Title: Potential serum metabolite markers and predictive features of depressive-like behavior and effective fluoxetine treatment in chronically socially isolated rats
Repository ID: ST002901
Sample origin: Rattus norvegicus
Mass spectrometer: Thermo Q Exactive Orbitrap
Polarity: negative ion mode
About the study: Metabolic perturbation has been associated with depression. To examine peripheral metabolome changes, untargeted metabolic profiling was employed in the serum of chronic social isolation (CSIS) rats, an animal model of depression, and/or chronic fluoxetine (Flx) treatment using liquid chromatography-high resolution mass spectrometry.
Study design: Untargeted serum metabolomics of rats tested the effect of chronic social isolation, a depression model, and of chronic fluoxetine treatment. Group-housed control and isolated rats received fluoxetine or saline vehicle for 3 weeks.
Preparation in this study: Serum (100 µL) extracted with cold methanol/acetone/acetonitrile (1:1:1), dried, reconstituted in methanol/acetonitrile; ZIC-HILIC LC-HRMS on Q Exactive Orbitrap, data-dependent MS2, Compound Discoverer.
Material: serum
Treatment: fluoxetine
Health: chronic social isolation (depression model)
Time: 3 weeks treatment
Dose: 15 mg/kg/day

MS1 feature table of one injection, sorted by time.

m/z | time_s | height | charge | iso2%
164.8918 | 974 | 1.0e4 | - | -
239.0401 | 977 | 1.1e5 | - | -
89.0342 | 977 | 5.2e4 | - | -
290.0372 | 977 | 2.6e4 | - | -
131.0835 | 977 | 2.3e4 | - | -
229.9527 | 977 | 2.2e4 | - | -
266.0757 | 980 | 6.3e4 | - | -
89.0159 | 980 | 5.1e4 | - | -
248.0513 | 980 | 1.8e4 | - | -
186.0464 | 980 | 1.8e4 | - | -
127.0413 | 980 | 1.4e4 | - | -
77.0155 | 984 | 1.1e4 | - | -
201.0387 | 987 | 2.5e5 | 1 | -
131.0781 | 987 | 1.1e5 | - | -
89.0023 | 987 | 9.1e4 | - | -
316.1147 | 987 | 2.4e4 | - | -
309.0791 | 987 | 1.6e4 | - | -
153.0316 | 987 | 1.5e4 | - | -
121.0421 | 987 | 1.2e4 | - | -
71.0130 | 987 | 9.2e3 | - | -
118.0172 | 987 | 8.7e3 | - | -
521.3272 | 990 | 5.4e5 | - | -
75.0089 | 990 | 4.4e5 | - | -
263.1359 | 990 | 3.3e5 | 1 | -
369.1978 | 990 | 2.2e5 | - | -
319.0344 | 990 | 1.8e5 | - | -
132.0808 | 990 | 1.8e5 | - | -
273.0291 | 990 | 1.6e5 | - | -
182.1100 | 990 | 1.5e5 | - | -
437.2476 | 990 | 9.7e4 | - | -
114.0573 | 990 | 9.1e4 | - | -
209.0815 | 990 | 8.1e4 | - | -
447.1406 | 990 | 7.8e4 | - | -
229.1184 | 990 | 6.7e4 | - | -
557.3039 | 990 | 5.5e4 | - | -
285.1181 | 990 | 5.2e4 | - | -
383.1925 | 990 | 4.7e4 | - | -
584.3233 | 990 | 4.6e4 | - | -
611.3602 | 990 | 4.5e4 | - | -
415.2032 | 990 | 4.3e4 | - | -
211.0786 | 990 | 3.7e4 | - | -
251.1002 | 990 | 2.7e4 | - | -
236.1002 | 990 | 2.6e4 | - | -
143.0724 | 990 | 2.3e4 | - | -
205.0360 | 990 | 2.2e4 | - | -
194.0828 | 990 | 2.0e4 | - | -
159.1037 | 990 | 1.5e4 | - | -
148.9198 | 990 | 1.4e4 | - | -
139.0162 | 990 | 1.3e4 | - | -
194.1040 | 990 | 1.3e4 | - | -
158.0469 | 990 | 1.3e4 | - | -
334.8799 | 990 | 1.1e4 | - | -
129.0570 | 994 | 5.2e5 | - | -
126.0322 | 994 | 3.4e4 | - | -
115.0162 | 994 | 2.8e4 | - | -
162.0206 | 994 | 1.4e4 | - | -
165.0566 | 994 | 1.4e4 | - | -
192.9333 | 994 | 1.1e4 | - | -
141.0569 | 994 | 1.1e4 | - | -
306.9192 | 994 | 1.0e4 | - | -
303.2327 | 994 | 9.8e3 | - | -
189.1252 | 997 | 3.3e5 | 1 | -
202.1203 | 997 | 1.9e5 | - | -
71.0139 | 997 | 1.1e5 | - | -
187.0427 | 997 | 7.9e4 | - | -
280.0913 | 997 | 6.5e4 | - | -
169.0761 | 997 | 6.2e4 | - | -
151.0523 | 997 | 4.5e4 | - | -
348.1410 | 997 | 2.7e4 | - | -
129.0401 | 997 | 1.1e4 | - | -
101.0254 | 1000 | 3.9e5 | - | -
236.0656 | 1000 | 1.3e5 | - | -
253.0556 | 1000 | 9.6e4 | - | -
335.1572 | 1000 | 4.5e4 | - | -
314.0078 | 1000 | 3.5e4 | - | -
118.0061 | 1000 | 9.9e3 | - | -
174.0028 | 1003 | 2.2e5 | - | -
155.8753 | 1003 | 9.9e4 | - | -
157.8730 | 1003 | 5.3e4 | - | -
270.0912 | 1003 | 1.9e4 | - | -
172.0989 | 1003 | 1.1e4 | - | -
110.0010 | 1003 | 7.4e3 | - | -
219.1354 | 1007 | 1.3e5 | - | -
232.9319 | 1007 | 1.7e4 | - | -
127.0031 | 1007 | 7.8e3 | - | -
103.0411 | 1010 | 5.9e5 | - | -
129.0570 | 1010 | 5.2e5 | - | -
102.9579 | 1010 | 8.8e4 | - | -
259.1410 | 1010 | 3.5e4 | - | -
218.9638 | 1010 | 3.4e4 | - | -
359.0160 | 1010 | 2.5e4 | - | -
89.0424 | 1010 | 2.2e4 | - | -
114.9912 | 1010 | 2.1e4 | - | -
238.9320 | 1010 | 1.3e4 | - | -
272.9680 | 1010 | 1.2e4 | - | -
164.9484 | 1010 | 1.1e4 | - | -
185.0827 | 1010 | 9.7e3 | - | -
129.9375 | 1010 | 9.5e3 | - | -
245.0528 | 1010 | 8.2e3 | - | -
178.0448 | 1010 | 8.2e3 | - | -
233.9303 | 1010 | 8.0e3 | - | -
291.0284 | 1013 | 4.6e5 | 1 | 5
126.9372 | 1013 | 4.0e5 | - | -
213.0862 | 1013 | 3.8e5 | - | -
135.0311 | 1013 | 3.3e5 | - | -
391.1285 | 1013 | 2.5e5 | 1 | 10
274.1772 | 1013 | 2.2e5 | - | -
195.0516 | 1013 | 2.0e5 | 1 | -
153.1135 | 1013 | 2.0e5 | - | -
96.9610 | 1013 | 1.8e5 | - | -
129.9769 | 1013 | 1.5e5 | - | -
332.0316 | 1013 | 1.3e5 | - | -
121.0308 | 1013 | 1.0e5 | - | -
293.1758 | 1013 | 1.0e5 | 1 | -
313.1857 | 1013 | 8.4e4 | - | -
280.9995 | 1013 | 7.8e4 | - | -
146.0965 | 1013 | 7.1e4 | - | -
277.1402 | 1013 | 7.1e4 | - | -
180.9740 | 1013 | 6.2e4 | - | -
149.0465 | 1013 | 6.1e4 | - | -
140.9873 | 1013 | 5.6e4 | - | -
198.0237 | 1013 | 5.5e4 | - | -
281.0729 | 1013 | 5.2e4 | - | -
230.0759 | 1013 | 4.5e4 | - | -
325.1616 | 1013 | 4.5e4 | - | -
241.0864 | 1013 | 4.4e4 | - | -
232.1306 | 1013 | 4.3e4 | - | -
247.1300 | 1013 | 4.1e4 | - | -
532.2316 | 1013 | 3.8e4 | - | -
176.0571 | 1013 | 3.5e4 | - | -
245.0228 | 1013 | 3.4e4 | - | -
275.0560 | 1013 | 3.1e4 | - | -
148.9922 | 1013 | 3.0e4 | - | -
286.0260 | 1013 | 2.8e4 | - | -
259.0782 | 1013 | 2.7e4 | - | -
104.9549 | 1013 | 2.7e4 | - | -
203.0574 | 1013 | 2.5e4 | - | -
201.0337 | 1013 | 1.9e4 | - | -
342.0877 | 1013 | 1.9e4 | - | -
270.9707 | 1013 | 1.8e4 | - | -
110.0736 | 1013 | 1.8e4 | - | -
188.0571 | 1013 | 1.7e4 | - | -
349.0603 | 1013 | 1.7e4 | - | -
290.0316 | 1013 | 1.7e4 | - | -
155.0474 | 1013 | 1.5e4 | - | -
144.0314 | 1013 | 1.4e4 | - | -
185.1191 | 1013 | 1.3e4 | - | -
221.1551 | 1013 | 1.2e4 | - | -
196.9212 | 1013 | 1.2e4 | - | -
175.0257 | 1013 | 1.2e4 | - | -
219.0150 | 1013 | 1.1e4 | - | -
171.0672 | 1013 | 1.1e4 | - | -
98.9567 | 1013 | 1.1e4 | - | -
338.1975 | 1013 | 1.0e4 | - | -
197.0439 | 1013 | 9.9e3 | - | -
165.0312 | 1013 | 9.5e3 | - | -
191.0568 | 1013 | 9.0e3 | - | -
119.0555 | 1013 | 8.7e3 | - | -
307.1509 | 1017 | 1.7e5 | - | -
459.1157 | 1017 | 4.3e4 | - | -
159.0672 | 1017 | 3.3e4 | - | -
289.0332 | 1017 | 2.6e4 | - | -
282.9964 | 1017 | 2.2e4 | - | -
187.1095 | 1017 | 1.9e4 | - | -
102.0207 | 1017 | 1.9e4 | - | -
236.1057 | 1017 | 1.6e4 | - | -
180.0604 | 1017 | 1.5e4 | - | -
172.8687 | 1017 | 1.2e4 | - | -
154.9972 | 1017 | 1.1e4 | - | -
134.0485 | 1017 | 1.1e4 | - | -
136.0527 | 1017 | 9.4e3 | - | -
127.0046 | 1017 | 8.0e3 | - | -
568.3619 | 1017 | 7.8e3 | - | -
140.0113 | 1017 | 7.0e3 | - | -
172.9586 | 1020 | 7.4e4 | - | -
217.1197 | 1020 | 4.2e4 | - | -
257.1119 | 1020 | 2.8e4 | - | -
154.9485 | 1020 | 2.3e4 | - | -
181.0727 | 1020 | 1.9e4 | - | -
319.0633 | 1020 | 1.6e4 | - | -
375.1383 | 1020 | 1.5e4 | - | -
166.0155 | 1020 | 1.5e4 | - | -
208.9350 | 1020 | 1.3e4 | - | -
86.0253 | 1020 | 1.0e4 | - | -
191.0206 | 1020 | 9.5e3 | - | -
173.9582 | 1020 | 9.3e3 | - | -
427.0030 | 1020 | 8.8e3 | - | -
229.9375 | 1020 | 7.6e3 | - | -
89.0033 | 1023 | 5.8e4 | - | -
77.0155 | 1023 | 1.5e4 | - | -
237.0621 | 1023 | 7.3e3 | - | -
290.1719 | 1026 | 2.9e4 | - | -
229.9526 | 1026 | 2.6e4 | - | -
171.9873 | 1026 | 2.1e4 | - | -
230.1512 | 1026 | 1.3e4 | - | -
452.9226 | 1026 | 8.1e3 | - | -
112.0054 | 1026 | 7.8e3 | - | -
271.0925 | 1026 | 7.4e3 | - | -
239.1153 | 1030 | 3.3e5 | 1 | -
132.8691 | 1030 | 2.4e5 | - | -
